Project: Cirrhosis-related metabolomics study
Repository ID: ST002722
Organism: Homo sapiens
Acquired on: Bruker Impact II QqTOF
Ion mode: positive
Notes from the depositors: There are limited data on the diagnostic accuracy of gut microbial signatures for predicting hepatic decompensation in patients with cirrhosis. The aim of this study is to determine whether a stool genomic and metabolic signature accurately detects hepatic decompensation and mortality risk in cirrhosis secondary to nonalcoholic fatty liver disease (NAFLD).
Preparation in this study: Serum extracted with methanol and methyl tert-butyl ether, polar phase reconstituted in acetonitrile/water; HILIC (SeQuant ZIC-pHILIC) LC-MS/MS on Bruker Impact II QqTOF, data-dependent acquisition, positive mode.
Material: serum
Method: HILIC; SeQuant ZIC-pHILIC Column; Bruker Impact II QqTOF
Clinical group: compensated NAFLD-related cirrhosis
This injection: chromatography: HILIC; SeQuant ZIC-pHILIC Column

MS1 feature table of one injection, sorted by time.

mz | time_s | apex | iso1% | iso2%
226.181 | 1663 | 7.9e2 | - | -
221.117 | 1664 | 5.0e2 | - | -
125.071 | 1664 | 4.2e2 | - | -
171.137 | 1664 | 4.0e2 | - | -
311.200 | 1664 | 8.0e2 | - | -
411.251 | 1664 | 8.0e2 | - | -
454.291 | 1664 | 6.5e2 | - | -
149.024 | 1665 | 1.3e3 | - | -
311.257 | 1665 | 4.8e2 | - | -
175.148 | 1666 | 5.1e2 | - | -
222.147 | 1666 | 4.9e2 | - | -
194.116 | 1666 | 5.5e2 | - | -
98.975 | 1666 | 3.8e2 | - | -
269.210 | 1667 | 5.8e2 | - | -
325.309 | 1667 | 1.2e3 | - | -
329.002 | 1667 | 6.9e2 | - | -
327.007 | 1668 | 7.6e2 | - | -
91.054 | 1668 | 5.6e2 | - | -
73.064 | 1668 | 7.3e2 | - | -
155.973 | 1668 | 5.3e2 | - | -
283.226 | 1668 | 5.1e2 | - | -
211.169 | 1669 | 1.5e3 | - | -
432.236 | 1669 | 4.6e2 | - | -
159.051 | 1669 | 3.8e2 | - | -
229.199 | 1670 | 1.7e3 | - | -
109.101 | 1670 | 7.3e2 | - | -
98.976 | 1670 | 3.9e2 | - | -
107.967 | 1671 | 1.1e3 | - | -
226.178 | 1671 | 6.2e2 | - | -
435.250 | 1673 | 1.2e3 | - | -
329.003 | 1673 | 7.0e2 | - | -
294.951 | 1673 | 6.6e2 | - | -
294.205 | 1673 | 4.2e2 | - | -
311.257 | 1673 | 6.9e2 | - | -
417.237 | 1673 | 5.6e2 | - | -
222.148 | 1673 | 5.5e2 | - | -
476.278 | 1674 | 9.4e2 | - | -
272.969 | 1674 | 5.6e2 | - | -
459.248 | 1675 | 8.9e2 | - | -
255.195 | 1675 | 6.7e2 | - | -
